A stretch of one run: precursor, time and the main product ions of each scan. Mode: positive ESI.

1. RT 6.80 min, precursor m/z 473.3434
	95.0828 : 45
	97.1030 : 39
	109.1005 : 54
	119.0815 : 41
	133.0996 : 53
	145.0971 : 66
	147.1100 : 53
	149.0968 : 48
	150.9753 : 41
	161.1025 : 45
	167.0971 : 41
	173.0807 : 41
	203.0991 : 49
	205.1903 : 44
	213.1640 : 67
	218.1116 : 39
	220.1680 : 44
	221.1303 : 40
	273.1801 : 63
	285.0538 : 40
	431.2376 : 47
	473.3430 : 1000

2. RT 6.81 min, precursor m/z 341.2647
	97.0623 : 37
	99.0783 : 36
	114.1214 : 33
	121.0623 : 32
	123.1159 : 32
	145.0631 : 36
	149.1003 : 39
	162.1012 : 40
	169.1024 : 52
	175.1421 : 31
	180.1441 : 33
	191.0979 : 38
	210.0428 : 46
	235.1452 : 31
	261.2337 : 30
	280.2650 : 33
	297.1381 : 36
	308.2823 : 36
	324.3254 : 32
	341.2641 : 1000

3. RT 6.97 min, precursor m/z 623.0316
	269.9356 : 58
	289.9409 : 54
	290.9261 : 49
	329.9575 : 49
	331.9539 : 108
	351.9557 : 82
	373.9625 : 49
	393.9693 : 211
	395.9635 : 49
	413.9760 : 134
	415.9713 : 117
	455.9856 : 200
	457.9840 : 58
	475.9927 : 196
	477.9895 : 372
	478.9851 : 52
	540.0055 : 1000
	541.0081 : 108
	547.2309 : 68
	558.0158 : 307
	607.2556 : 118
	623.0318 : 959

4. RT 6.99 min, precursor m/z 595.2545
	145.0917 : 56
	225.1181 : 43
	239.1200 : 52
	241.1439 : 47
	421.2430 : 50
	448.1964 : 53
	462.1920 : 61
	465.2169 : 72
	480.2561 : 55
	494.1843 : 43
	503.2380 : 153
	504.2281 : 78
	521.2413 : 91
	535.2211 : 266
	536.2314 : 121
	537.2245 : 52
	538.2606 : 45
	553.2714 : 1000
	554.2750 : 139
	579.2473 : 67
	580.2578 : 46
	595.2468 : 697

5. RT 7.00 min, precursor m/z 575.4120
	95.0850 : 61
	105.0737 : 87
	107.0846 : 64
	127.0751 : 65
	151.1129 : 52
	189.1228 : 126
	191.1591 : 68
	192.1746 : 54
	217.1367 : 55
	241.1342 : 69
	247.2235 : 65
	335.0826 : 54
	439.3592 : 59
	468.1206 : 55
	505.1664 : 54
	517.3472 : 72
	536.3152 : 54
	555.3592 : 61
	556.3419 : 57
	557.3887 : 52
	573.3994 : 65
	575.4086 : 1000

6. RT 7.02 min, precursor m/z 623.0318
	269.9364 : 54
	289.9413 : 74
	331.9503 : 119
	351.9581 : 73
	353.9525 : 63
	393.9691 : 222
	413.9770 : 162
	415.9724 : 148
	455.9863 : 187
	457.9809 : 75
	475.9925 : 224
	477.9868 : 362
	501.2240 : 70
	530.2509 : 78
	540.0052 : 967
	541.0075 : 117
	546.2483 : 74
	547.2544 : 68
	558.0151 : 314
	606.2692 : 223
	607.2694 : 82
	623.0308 : 1000

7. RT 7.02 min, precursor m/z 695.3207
	107.0856 : 36
	113.0246 : 24
	140.0650 : 47
	184.0658 : 29
	225.1203 : 31
	278.1317 : 25
	283.1089 : 24
	391.3381 : 28
	409.0483 : 27
	514.4055 : 41
	520.2451 : 38
	573.4880 : 31
	574.2723 : 37
	575.2715 : 115
	577.5060 : 31
	599.4952 : 31
	606.2461 : 31
	634.2733 : 28
	635.2848 : 1000
	636.2917 : 376
	637.2872 : 95
	693.4477 : 26

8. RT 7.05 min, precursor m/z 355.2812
	96.9943 : 98
	109.1011 : 84
	113.0769 : 53
	125.0944 : 64
	131.0878 : 86
	145.1004 : 109
	159.1137 : 54
	165.0984 : 90
	173.1060 : 115
	179.1363 : 54
	190.0937 : 80
	202.1050 : 60
	203.1390 : 72
	212.9778 : 57
	257.1584 : 58
	277.2043 : 56
	282.2815 : 61
	353.2268 : 54
	355.2792 : 1000

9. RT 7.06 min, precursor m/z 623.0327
	269.9345 : 46
	289.9395 : 67
	290.9268 : 53
	329.9559 : 58
	331.9523 : 134
	333.9482 : 41
	351.9584 : 77
	352.9413 : 44
	353.9553 : 47
	393.9686 : 239
	395.9676 : 46
	413.9757 : 168
	415.9721 : 142
	455.9857 : 206
	457.9836 : 50
	475.9916 : 240
	477.9888 : 402
	540.0053 : 1000
	541.0095 : 117
	558.0166 : 326
	559.0225 : 51
	623.0327 : 936

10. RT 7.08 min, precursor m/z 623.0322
	269.9334 : 48
	287.9442 : 53
	289.9438 : 60
	291.9374 : 46
	331.9526 : 95
	333.9503 : 48
	351.9587 : 99
	353.9536 : 49
	393.9713 : 226
	395.9664 : 45
	413.9775 : 163
	415.9724 : 144
	455.9865 : 205
	457.9843 : 72
	475.9944 : 251
	477.9888 : 353
	478.9899 : 71
	540.0057 : 1000
	541.0117 : 127
	558.0161 : 328
	559.0210 : 51
	623.0328 : 972

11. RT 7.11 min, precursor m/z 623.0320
	247.9322 : 38
	287.9458 : 49
	289.9431 : 69
	331.9518 : 106
	333.9474 : 41
	351.9597 : 61
	353.9525 : 52
	393.9700 : 195
	395.9665 : 39
	413.9766 : 125
	415.9706 : 126
	455.9859 : 177
	457.9817 : 70
	475.9917 : 194
	477.9891 : 373
	478.9896 : 45
	540.0064 : 901
	541.0076 : 105
	558.0138 : 280
	559.0165 : 37
	623.0328 : 1000

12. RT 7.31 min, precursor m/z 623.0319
	393.9691 : 194
	413.9764 : 150
	451.2128 : 151
	455.9885 : 212
	465.2299 : 128
	466.2347 : 177
	475.9939 : 232
	477.9877 : 386
	493.2596 : 167
	503.2423 : 160
	521.2531 : 280
	537.2481 : 111
	538.2571 : 880
	539.2608 : 214
	540.0059 : 963
	541.0086 : 126
	558.0168 : 330
	565.2423 : 586
	566.2513 : 261
	581.2761 : 154
	607.2558 : 149
	623.0316 : 1000

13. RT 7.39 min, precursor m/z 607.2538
	133.0997 : 89
	325.2094 : 798
	326.2135 : 266
	327.2233 : 91
	475.2111 : 155
	477.2262 : 128
	504.2183 : 123
	515.2363 : 88
	531.2411 : 289
	547.2303 : 282
	548.2386 : 287
	549.2377 : 83
	550.2615 : 126
	559.2313 : 143
	560.2325 : 168
	563.2668 : 82
	577.2352 : 113
	591.2589 : 273
	604.4317 : 118
	605.4139 : 95
	605.4421 : 105
	607.2596 : 1000

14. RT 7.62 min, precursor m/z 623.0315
	287.9468 : 50
	289.9407 : 68
	290.9255 : 52
	291.9371 : 39
	329.9541 : 42
	331.9537 : 115
	333.9491 : 48
	351.9579 : 79
	353.9551 : 47
	373.9636 : 37
	393.9696 : 204
	413.9751 : 133
	415.9721 : 119
	455.9871 : 197
	457.9800 : 70
	475.9923 : 201
	477.9885 : 411
	478.9897 : 48
	540.0056 : 1000
	541.0088 : 108
	558.0163 : 333
	623.0324 : 908

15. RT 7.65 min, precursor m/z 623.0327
	287.9471 : 57
	289.9416 : 63
	290.9279 : 49
	291.9374 : 51
	329.9580 : 53
	331.9527 : 143
	351.9576 : 112
	352.9426 : 51
	353.9548 : 66
	391.9737 : 49
	393.9692 : 234
	413.9762 : 142
	415.9718 : 151
	455.9861 : 219
	457.9797 : 92
	475.9927 : 238
	477.9902 : 430
	478.9870 : 49
	540.0058 : 1000
	541.0063 : 121
	558.0148 : 337
	623.0316 : 936

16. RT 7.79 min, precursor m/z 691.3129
	95.0771 : 46
	107.0839 : 37
	187.1461 : 36
	208.2071 : 35
	223.0901 : 37
	439.3584 : 31
	473.2278 : 30
	503.2486 : 36
	533.1909 : 34
	533.2519 : 78
	573.4913 : 30
	590.2953 : 34
	593.2812 : 150
	594.2869 : 56
	595.4710 : 39
	607.4298 : 49
	631.2895 : 121
	632.2914 : 58
	633.2944 : 45
	689.4230 : 54
	689.5239 : 60
	691.3143 : 1000

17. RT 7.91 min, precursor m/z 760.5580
	126.0884 : 72
	138.0882 : 415
	156.0999 : 126
	184.0705 : 1000
	185.0735 : 64
	245.2253 : 84
	257.2229 : 122
	272.2549 : 337
	273.2195 : 114
	274.2264 : 60
	274.2498 : 136
	275.2336 : 128
	278.2442 : 103
	290.2451 : 224
	291.2337 : 101
	292.2609 : 107
	308.2572 : 161
	436.3415 : 73
	528.4764 : 59
	546.4828 : 73
	562.4799 : 71
	580.4904 : 70

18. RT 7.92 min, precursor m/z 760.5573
	119.0844 : 63
	121.0968 : 46
	126.0873 : 62
	131.0816 : 53
	138.0891 : 303
	145.0978 : 59
	156.0997 : 74
	184.0713 : 1000
	185.0731 : 66
	257.2229 : 74
	261.2189 : 49
	272.2568 : 194
	273.2195 : 90
	274.2214 : 39
	274.2491 : 85
	275.2368 : 60
	278.2455 : 62
	290.2458 : 161
	292.2585 : 62
	308.2549 : 93
	546.4833 : 44
	580.4899 : 39

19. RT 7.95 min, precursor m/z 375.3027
	157.0987 : 248
	183.1143 : 125
	195.1140 : 317
	197.1288 : 249
	207.1136 : 153
	208.1242 : 230
	209.1286 : 258
	210.1338 : 146
	211.1438 : 236
	221.1326 : 213
	222.1417 : 121
	223.1460 : 481
	224.1505 : 109
	234.1389 : 258
	235.1466 : 584
	236.1545 : 111
	237.1644 : 95
	249.1613 : 951
	250.1669 : 1000
	251.1755 : 510
	252.1769 : 87
	375.3018 : 834

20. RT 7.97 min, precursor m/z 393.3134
	157.0977 : 366
	159.1145 : 162
	175.1098 : 163
	183.1129 : 109
	195.1147 : 323
	196.1186 : 134
	197.1286 : 125
	207.1136 : 147
	208.1203 : 147
	209.1304 : 388
	211.1465 : 129
	221.1288 : 239
	223.1453 : 296
	234.1382 : 303
	235.1450 : 571
	236.1534 : 134
	249.1621 : 1000
	250.1667 : 775
	251.1758 : 521
	291.2048 : 119
	375.3025 : 544
	376.3062 : 144

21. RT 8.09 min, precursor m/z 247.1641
	108.0581 : 94
	124.0822 : 1000
	125.0885 : 60
	148.0820 : 277
	149.0842 : 122
	189.1268 : 58
	228.1149 : 83

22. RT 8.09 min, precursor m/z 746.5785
	109.0969 : 146
	184.0701 : 433
	205.1983 : 153
	259.2387 : 463
	260.2412 : 127
	272.2561 : 373
	273.2640 : 127
	276.2701 : 554
	277.2504 : 231
	282.2786 : 285
	283.2842 : 150
	294.2749 : 1000
	295.2808 : 140
	312.2832 : 206
	459.2138 : 130
	548.5074 : 238
	566.5195 : 277
	577.5116 : 155
	593.2738 : 147
	603.5308 : 215
	604.5341 : 130
	605.5357 : 215

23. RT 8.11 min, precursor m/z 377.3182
	107.0820 : 50
	121.0987 : 33
	135.1142 : 33
	142.0748 : 69
	149.1294 : 112
	155.0829 : 35
	157.0985 : 1000
	158.1022 : 107
	159.1138 : 486
	160.1183 : 52
	171.1129 : 66
	173.1304 : 30
	183.1151 : 58
	185.1300 : 30
	197.1291 : 69
	199.1462 : 32
	209.1272 : 37
	211.1442 : 65
	237.1625 : 35
	251.1768 : 47
	253.1926 : 50
	377.3172 : 534

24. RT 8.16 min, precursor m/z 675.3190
	211.0915 : 70
	217.1957 : 61
	247.1344 : 133
	265.1400 : 275
	275.1279 : 204
	293.1371 : 140
	309.1327 : 61
	311.1472 : 331
	312.1558 : 91
	375.1213 : 84
	406.1796 : 60
	533.2531 : 71
	565.3002 : 75
	575.5081 : 78
	577.5258 : 185
	593.2724 : 75
	615.2985 : 401
	616.2986 : 71
	617.4031 : 330
	618.4172 : 123
	673.5006 : 84
	675.3215 : 1000

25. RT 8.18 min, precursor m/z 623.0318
	248.9791 : 40
	274.9325 : 44
	287.9468 : 46
	289.9401 : 64
	290.9292 : 45
	291.9377 : 46
	331.9518 : 119
	351.9574 : 87
	373.9634 : 52
	393.9697 : 213
	395.9657 : 46
	413.9781 : 132
	415.9723 : 170
	455.9872 : 183
	457.9857 : 47
	475.9935 : 207
	477.9893 : 390
	478.9854 : 42
	540.0060 : 938
	541.0081 : 112
	558.0170 : 291
	623.0331 : 1000

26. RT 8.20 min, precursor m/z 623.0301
	269.9363 : 35
	289.9400 : 68
	290.9245 : 46
	291.9364 : 41
	329.9549 : 43
	331.9509 : 109
	333.9510 : 41
	351.9587 : 97
	353.9532 : 49
	393.9680 : 205
	413.9736 : 136
	415.9712 : 131
	455.9842 : 176
	457.9792 : 74
	475.9920 : 221
	477.9881 : 392
	478.9868 : 51
	540.0034 : 961
	541.0059 : 121
	558.0160 : 363
	559.0201 : 38
	623.0299 : 1000

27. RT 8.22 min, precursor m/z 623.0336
	125.9877 : 45
	287.9466 : 52
	289.9412 : 68
	290.9229 : 66
	329.9526 : 51
	331.9528 : 130
	351.9571 : 90
	352.9385 : 40
	353.9514 : 59
	373.9624 : 43
	393.9685 : 239
	413.9749 : 164
	415.9720 : 143
	455.9839 : 216
	457.9795 : 62
	475.9898 : 234
	477.9868 : 401
	478.9818 : 49
	540.0042 : 1000
	541.0047 : 104
	558.0141 : 327
	623.0311 : 872

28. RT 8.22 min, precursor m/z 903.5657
	305.9797 : 96
	503.2384 : 95
	521.2539 : 122
	537.2486 : 346
	538.2591 : 367
	539.2582 : 150
	565.2418 : 358
	566.2441 : 215
	581.2737 : 150
	582.2819 : 68
	606.2408 : 95
	607.2546 : 212
	608.2498 : 61
	624.2471 : 49
	625.2615 : 1000
	626.2657 : 471
	627.2757 : 98
	885.5481 : 133
	886.5551 : 119
	887.5472 : 52
	901.5562 : 44
	903.5559 : 578

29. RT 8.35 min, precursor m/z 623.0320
	289.9394 : 76
	290.9235 : 46
	331.9519 : 123
	351.9566 : 114
	353.9533 : 47
	373.9628 : 60
	393.9675 : 227
	395.9633 : 49
	413.9739 : 158
	415.9682 : 145
	455.9848 : 209
	457.9839 : 47
	475.9911 : 214
	477.9865 : 361
	540.0039 : 1000
	541.0056 : 130
	558.0156 : 308
	559.0172 : 48
	561.2836 : 246
	562.2873 : 126
	621.3055 : 674
	623.0320 : 821

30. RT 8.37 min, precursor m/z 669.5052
	95.0840 : 268
	111.0498 : 74
	132.0974 : 72
	135.1133 : 88
	151.1115 : 94
	184.0695 : 75
	232.1313 : 78
	236.1247 : 108
	254.1390 : 101
	262.1465 : 82
	263.1417 : 73
	280.1526 : 85
	335.2019 : 87
	341.1851 : 78
	539.4072 : 93
	540.0065 : 90
	573.4878 : 123
	599.4277 : 187
	622.0278 : 1000
	623.0400 : 125
	624.0434 : 74
	669.5046 : 103

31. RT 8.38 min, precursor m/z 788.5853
	126.0883 : 249
	138.0879 : 863
	145.0979 : 187
	156.0979 : 312
	184.0700 : 979
	245.2214 : 225
	257.2225 : 418
	273.2189 : 430
	274.2282 : 239
	274.2501 : 412
	275.2347 : 400
	278.2447 : 181
	290.2443 : 701
	291.2304 : 249
	292.2576 : 276
	300.2864 : 1000
	301.2877 : 199
	308.2548 : 604
	464.3704 : 204
	574.5162 : 219
	590.5101 : 164
	608.5242 : 227

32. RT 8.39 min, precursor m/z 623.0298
	287.9464 : 58
	289.9414 : 63
	291.9349 : 39
	331.9496 : 116
	333.9483 : 41
	351.9568 : 96
	353.9538 : 46
	373.9601 : 48
	391.9719 : 38
	393.9684 : 213
	411.9790 : 37
	413.9745 : 120
	415.9720 : 147
	455.9839 : 157
	457.9799 : 58
	475.9930 : 195
	477.9860 : 370
	540.0033 : 935
	541.0074 : 100
	558.0150 : 267
	621.3050 : 91
	623.0309 : 1000

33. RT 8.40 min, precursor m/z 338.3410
	95.0822 : 593
	97.0618 : 384
	97.0983 : 767
	100.0729 : 478
	107.0823 : 494
	109.0982 : 592
	111.0772 : 614
	111.1132 : 462
	114.0883 : 582
	121.0973 : 683
	123.1128 : 273
	125.0924 : 538
	128.1032 : 376
	135.1132 : 1000
	139.1081 : 577
	149.1290 : 809
	163.1448 : 380
	226.2150 : 353
	296.3280 : 296
	303.3012 : 607
	321.3129 : 705
	338.3383 : 907

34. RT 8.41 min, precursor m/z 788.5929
	119.0811 : 38
	126.0891 : 57
	136.1078 : 44
	138.0866 : 153
	182.1148 : 52
	184.0704 : 1000
	185.0742 : 130
	186.0746 : 54
	200.1223 : 61
	210.1066 : 65
	228.1191 : 194
	245.2254 : 38
	247.2362 : 43
	257.2263 : 54
	273.2273 : 51
	274.2292 : 45
	275.2342 : 55
	278.2481 : 47
	290.2475 : 82
	292.2579 : 60
	300.2868 : 111
	308.2546 : 44

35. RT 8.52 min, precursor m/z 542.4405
	97.0619 : 34
	98.0560 : 55
	112.0710 : 30
	113.0581 : 48
	122.0580 : 50
	123.0393 : 68
	128.0687 : 61
	133.1019 : 32
	140.0674 : 879
	141.0533 : 190
	156.0662 : 28
	158.0794 : 1000
	159.0810 : 82
	168.0641 : 40
	176.0881 : 369
	177.0959 : 55
	202.0729 : 32
	349.3463 : 29
	506.4189 : 60
	524.4298 : 334
	525.4340 : 77
	542.4399 : 450

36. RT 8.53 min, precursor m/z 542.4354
	95.0831 : 40
	97.0612 : 76
	98.0570 : 37
	112.0697 : 67
	123.0377 : 69
	128.0671 : 143
	129.0662 : 40
	135.0795 : 43
	140.0686 : 935
	141.0533 : 75
	141.0691 : 82
	142.0564 : 79
	158.0793 : 1000
	159.0858 : 158
	176.0890 : 505
	186.0766 : 44
	217.1497 : 50
	237.1106 : 77
	506.4169 : 61
	524.4279 : 283
	525.4331 : 78
	542.4369 : 424

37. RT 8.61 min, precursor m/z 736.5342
	95.0825 : 32
	98.0612 : 33
	125.0981 : 26
	133.1009 : 37
	149.0231 : 30
	175.1565 : 33
	184.0751 : 29
	201.1623 : 30
	224.1408 : 30
	236.1455 : 26
	288.1658 : 27
	355.1848 : 36
	389.2866 : 27
	429.3746 : 37
	439.3560 : 34
	506.2035 : 27
	637.3712 : 33
	645.4783 : 35
	733.4380 : 29
	734.5599 : 27
	734.6049 : 37
	736.5358 : 1000

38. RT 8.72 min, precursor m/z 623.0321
	269.9359 : 57
	287.9466 : 60
	289.9416 : 78
	290.9265 : 47
	311.9473 : 42
	331.9530 : 132
	333.9496 : 49
	351.9581 : 70
	353.9572 : 54
	373.9616 : 40
	393.9693 : 268
	413.9754 : 154
	415.9708 : 124
	455.9871 : 231
	457.9848 : 61
	475.9922 : 209
	477.9882 : 426
	540.0058 : 1000
	541.0074 : 108
	558.0177 : 309
	559.0126 : 45
	623.0314 : 932

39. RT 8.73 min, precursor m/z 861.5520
	149.0570 : 86
	163.1093 : 132
	219.1722 : 91
	267.1219 : 65
	415.1731 : 1000
	416.1760 : 231
	471.2353 : 861
	472.2381 : 233
	473.2408 : 42
	527.2980 : 848
	528.3023 : 274
	529.3044 : 39
	563.2264 : 188
	564.2321 : 74
	581.2332 : 153
	582.2405 : 49
	583.3618 : 55
	619.2879 : 125
	675.3515 : 142
	676.3504 : 63
	731.4155 : 104
	732.4148 : 38

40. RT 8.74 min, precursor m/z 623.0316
	269.9341 : 47
	287.9482 : 45
	289.9420 : 59
	291.9399 : 52
	329.9551 : 56
	331.9529 : 105
	333.9497 : 51
	351.9592 : 113
	373.9643 : 61
	393.9702 : 230
	395.9668 : 43
	413.9753 : 162
	415.9715 : 133
	455.9876 : 174
	457.9821 : 58
	475.9938 : 265
	477.9892 : 392
	478.9837 : 54
	540.0057 : 987
	541.0110 : 120
	558.0168 : 355
	623.0338 : 1000

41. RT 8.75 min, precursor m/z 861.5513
	149.0567 : 86
	163.1096 : 81
	205.1199 : 46
	219.1708 : 110
	220.1751 : 48
	267.1179 : 96
	415.1743 : 1000
	416.1810 : 184
	417.1819 : 59
	471.2389 : 616
	472.2422 : 220
	473.2427 : 51
	527.2990 : 661
	528.3050 : 247
	563.2308 : 145
	564.2288 : 50
	581.2330 : 177
	583.3641 : 49
	619.2852 : 108
	675.3471 : 121
	731.4124 : 99
	861.5394 : 67

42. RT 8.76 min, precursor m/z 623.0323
	269.9360 : 58
	274.9305 : 52
	287.9473 : 64
	289.9406 : 77
	331.9531 : 150
	333.9485 : 58
	349.9638 : 46
	351.9587 : 121
	353.9544 : 47
	373.9647 : 49
	391.9741 : 47
	393.9702 : 250
	413.9758 : 155
	415.9719 : 156
	455.9865 : 240
	457.9820 : 72
	475.9926 : 287
	477.9893 : 448
	540.0058 : 1000
	541.0064 : 118
	558.0168 : 349
	623.0316 : 909

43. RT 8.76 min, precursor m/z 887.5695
	515.2465 : 22
	531.2406 : 119
	532.2446 : 45
	548.2361 : 37
	549.2506 : 82
	550.2512 : 41
	559.2310 : 102
	560.2364 : 26
	591.2595 : 1000
	592.2635 : 356
	593.2665 : 99
	608.2637 : 146
	609.2703 : 441
	610.2739 : 145
	611.2743 : 29
	869.5595 : 66
	870.5671 : 32
	887.5677 : 139

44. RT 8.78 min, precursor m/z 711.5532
	191.1751 : 59
	234.1475 : 62
	244.1301 : 185
	251.0912 : 151
	259.2356 : 67
	262.1389 : 146
	272.1255 : 65
	272.2568 : 95
	276.2646 : 304
	277.2693 : 117
	279.2482 : 48
	290.1347 : 131
	306.1291 : 91
	308.1470 : 1000
	309.1459 : 193
	357.1017 : 47
	364.2150 : 81
	368.3090 : 49
	382.2237 : 109
	403.1078 : 52
	498.3405 : 93
	610.4691 : 149

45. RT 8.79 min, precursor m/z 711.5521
	95.0834 : 34
	121.0991 : 39
	234.1457 : 33
	244.1309 : 42
	259.2412 : 148
	262.1411 : 94
	272.2567 : 89
	276.2662 : 1000
	277.2708 : 246
	280.1508 : 46
	290.1372 : 106
	294.2792 : 70
	308.1466 : 477
	309.1495 : 50
	326.1653 : 39
	338.3051 : 69
	364.2124 : 36
	368.3127 : 82
	530.4944 : 108
	531.4952 : 55
	532.5047 : 57
	610.4614 : 34

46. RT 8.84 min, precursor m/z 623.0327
	264.1239 : 60
	287.9493 : 40
	289.9449 : 56
	290.9281 : 38
	331.9557 : 111
	333.9533 : 41
	349.9659 : 41
	351.9597 : 84
	353.9595 : 45
	393.9728 : 199
	413.9798 : 123
	415.9742 : 125
	455.9886 : 179
	457.9857 : 43
	475.9958 : 173
	477.9923 : 371
	478.9877 : 51
	540.0095 : 942
	541.0095 : 100
	558.0179 : 293
	559.0217 : 36
	623.0353 : 1000

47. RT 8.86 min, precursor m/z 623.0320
	125.9883 : 43
	264.1201 : 46
	289.9410 : 88
	309.9510 : 47
	329.9556 : 49
	331.9502 : 108
	333.9486 : 50
	351.9601 : 103
	353.9530 : 53
	373.9644 : 51
	393.9691 : 242
	413.9758 : 178
	415.9727 : 133
	455.9862 : 191
	457.9818 : 57
	475.9923 : 216
	477.9883 : 411
	478.9852 : 45
	540.0055 : 1000
	541.0076 : 125
	558.0162 : 346
	623.0322 : 905

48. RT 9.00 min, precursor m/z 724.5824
	109.0950 : 81
	189.0830 : 108
	219.1746 : 88
	243.2044 : 93
	276.2654 : 105
	279.1334 : 407
	307.1989 : 166
	335.1967 : 330
	336.1974 : 124
	353.2114 : 112
	363.2707 : 85
	391.2568 : 1000
	392.2595 : 296
	409.2647 : 202
	410.2787 : 116
	449.1445 : 98
	465.3260 : 278
	483.3658 : 105
	521.3925 : 457
	595.4536 : 97
	679.5251 : 308
	680.5242 : 126

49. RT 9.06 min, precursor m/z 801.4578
	121.0959 : 36
	125.0850 : 30
	184.0757 : 38
	191.1092 : 33
	283.1108 : 55
	284.1207 : 30
	293.1706 : 33
	300.2044 : 32
	472.1506 : 85
	492.1754 : 181
	493.1776 : 41
	522.1861 : 56
	533.2532 : 507
	534.2565 : 245
	535.2501 : 61
	592.2665 : 341
	593.2121 : 48
	593.2756 : 1000
	594.2791 : 338
	595.2753 : 67
	799.5118 : 37
	801.4539 : 550

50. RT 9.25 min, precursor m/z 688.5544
	111.0425 : 75
	135.1149 : 169
	137.1300 : 88
	145.1016 : 72
	163.1098 : 123
	177.1225 : 85
	181.1194 : 1000
	231.1048 : 110
	247.2410 : 79
	265.2659 : 102
	273.1814 : 119
	282.2781 : 428
	283.2778 : 236
	300.2922 : 76
	301.1775 : 409
	302.1864 : 91
	302.2889 : 96
	307.3007 : 72
	319.1938 : 282
	403.3591 : 103
	575.5071 : 74
	667.6274 : 183

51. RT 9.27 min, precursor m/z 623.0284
	269.9348 : 57
	287.9475 : 49
	289.9417 : 48
	290.9250 : 55
	311.9480 : 53
	331.9536 : 93
	333.9506 : 48
	351.9584 : 81
	353.9559 : 55
	373.9641 : 61
	393.9711 : 239
	413.9766 : 128
	415.9716 : 153
	455.9887 : 235
	457.9825 : 47
	475.9937 : 228
	477.9892 : 379
	478.9862 : 50
	540.0063 : 879
	541.0068 : 129
	558.0165 : 313
	623.0331 : 1000

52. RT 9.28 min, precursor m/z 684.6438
	163.1467 : 77
	223.0622 : 57
	252.2679 : 118
	264.2683 : 372
	265.2563 : 260
	266.2510 : 86
	268.1877 : 53
	282.2794 : 1000
	283.2801 : 101
	299.0590 : 106
	300.2885 : 427
	301.1813 : 81
	314.1960 : 83
	318.3050 : 99
	355.0673 : 60
	359.0276 : 62
	384.3860 : 103
	648.6295 : 129
	649.6310 : 64
	666.6407 : 317
	667.6453 : 121
	668.6427 : 59

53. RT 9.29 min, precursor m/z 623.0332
	125.9882 : 54
	204.9702 : 61
	269.9336 : 50
	287.9483 : 47
	289.9420 : 60
	291.9361 : 57
	331.9524 : 126
	333.9467 : 45
	351.9613 : 95
	353.9516 : 52
	373.9678 : 47
	393.9680 : 169
	413.9741 : 145
	415.9756 : 129
	455.9853 : 170
	457.9832 : 60
	475.9901 : 246
	477.9868 : 288
	540.0043 : 920
	541.0090 : 108
	558.0161 : 356
	623.0314 : 1000

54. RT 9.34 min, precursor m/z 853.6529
	111.0784 : 92
	157.0727 : 86
	254.1055 : 77
	270.1454 : 97
	277.1015 : 85
	295.1148 : 81
	306.1734 : 249
	307.1755 : 94
	316.1526 : 237
	334.1628 : 909
	335.1620 : 231
	352.1734 : 1000
	353.1777 : 149
	366.2273 : 84
	426.2459 : 101
	463.2802 : 80
	464.2970 : 162
	496.3652 : 90
	507.3164 : 75
	538.3613 : 129
	752.5622 : 82
	753.5786 : 78

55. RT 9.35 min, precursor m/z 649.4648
	123.0790 : 47
	149.0556 : 122
	167.0672 : 82
	171.0583 : 59
	177.0530 : 47
	183.1170 : 49
	185.0853 : 75
	195.0591 : 62
	213.0743 : 388
	214.0739 : 60
	282.2808 : 48
	365.1969 : 49
	423.1985 : 128
	475.2973 : 57
	477.3175 : 168
	535.3227 : 151
	536.3289 : 80
	537.3339 : 164
	538.3562 : 53
	589.4433 : 177
	647.4530 : 318
	649.4674 : 1000

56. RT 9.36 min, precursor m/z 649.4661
	102.0499 : 63
	121.0985 : 67
	135.1152 : 132
	149.0611 : 88
	165.0902 : 57
	189.1530 : 58
	195.0584 : 117
	213.0730 : 1000
	305.1721 : 187
	351.1400 : 56
	351.3195 : 63
	423.2036 : 63
	425.2121 : 100
	477.3223 : 181
	535.3263 : 310
	536.3291 : 61
	537.3325 : 188
	538.3489 : 66
	589.4456 : 245
	590.4441 : 92
	647.4509 : 490
	649.4670 : 833

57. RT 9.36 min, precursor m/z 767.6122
	210.0713 : 43
	244.1321 : 76
	246.1118 : 36
	251.0875 : 48
	262.1412 : 91
	272.1258 : 43
	288.1239 : 94
	290.1396 : 152
	291.1399 : 40
	293.1039 : 37
	306.1373 : 74
	308.1453 : 1000
	309.1494 : 158
	326.1569 : 137
	382.2203 : 145
	400.2278 : 66
	424.2697 : 83
	438.2805 : 55
	480.3311 : 37
	554.3947 : 71
	666.5358 : 106
	767.6226 : 67

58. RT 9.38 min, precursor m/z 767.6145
	109.0999 : 37
	194.9994 : 45
	216.1354 : 52
	217.1231 : 37
	234.1452 : 53
	244.1315 : 159
	246.1520 : 36
	262.1411 : 187
	263.1216 : 34
	263.1496 : 34
	280.1565 : 46
	288.1238 : 40
	290.1371 : 189
	306.1285 : 67
	307.1328 : 34
	308.1476 : 1000
	309.1522 : 208
	325.1393 : 43
	326.1594 : 96
	327.1599 : 45
	382.2224 : 62
	438.2871 : 43

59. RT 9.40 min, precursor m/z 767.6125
	195.0006 : 178
	216.1311 : 57
	218.1506 : 50
	228.0854 : 64
	234.1421 : 111
	244.1334 : 204
	251.0900 : 156
	262.1401 : 246
	280.1531 : 140
	289.1299 : 52
	290.1341 : 140
	306.1322 : 45
	307.1339 : 41
	308.1463 : 1000
	309.1495 : 292
	326.1630 : 70
	327.1706 : 70
	340.2121 : 54
	412.3649 : 41
	438.2917 : 46
	452.3418 : 82
	767.6174 : 73

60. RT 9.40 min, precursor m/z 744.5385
	109.0984 : 55
	195.0012 : 68
	234.1469 : 61
	244.1333 : 56
	251.0877 : 311
	252.2643 : 105
	262.1392 : 49
	264.2668 : 161
	265.2664 : 53
	308.1076 : 57
	308.1513 : 204
	326.1605 : 62
	363.1730 : 50
	420.2306 : 70
	460.2673 : 59
	520.2854 : 54
	572.3942 : 104
	632.4150 : 129
	684.5208 : 186
	685.5323 : 118
	742.5201 : 109
	744.5391 : 1000

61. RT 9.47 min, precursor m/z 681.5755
	109.0974 : 156
	145.1007 : 110
	163.1125 : 117
	190.1238 : 151
	192.1366 : 356
	218.1183 : 90
	220.0940 : 292
	236.1275 : 209
	238.1489 : 96
	262.1068 : 728
	263.1102 : 138
	264.1235 : 1000
	264.2652 : 445
	265.1230 : 91
	265.2536 : 226
	280.1184 : 445
	282.1307 : 536
	282.2794 : 566
	300.2863 : 374
	666.6414 : 280
	679.5264 : 102
	681.5703 : 122

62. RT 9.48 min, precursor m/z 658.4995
	115.0759 : 17
	165.0927 : 24
	194.1460 : 23
	205.1979 : 18
	216.1555 : 17
	227.0974 : 19
	322.1251 : 30
	415.2407 : 17
	416.2427 : 19
	432.2400 : 21
	433.2460 : 28
	434.2482 : 78
	435.2393 : 19
	462.3188 : 16
	544.3624 : 80
	545.3622 : 19
	546.3797 : 320
	547.3838 : 126
	549.3555 : 23
	637.6245 : 27
	656.4876 : 170
	658.5031 : 1000

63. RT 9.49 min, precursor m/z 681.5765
	107.0800 : 54
	163.1069 : 104
	165.1246 : 82
	168.0979 : 78
	190.1192 : 155
	192.1334 : 315
	225.0748 : 63
	233.1860 : 38
	236.1260 : 150
	252.2653 : 48
	254.1436 : 93
	262.1062 : 106
	264.1199 : 1000
	264.2649 : 172
	265.1263 : 172
	265.2484 : 75
	282.1323 : 570
	282.2775 : 251
	283.1404 : 63
	300.2884 : 73
	666.6389 : 43
	667.6400 : 39

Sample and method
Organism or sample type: Atta texana
Acquired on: maXis
Sample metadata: material: fungus garden; setting: fungus garden layer B; method: C18 reversed phase LC, maXis Q-TOF, ESI positive; extract: dichloromethane-methanol (2:1)
Data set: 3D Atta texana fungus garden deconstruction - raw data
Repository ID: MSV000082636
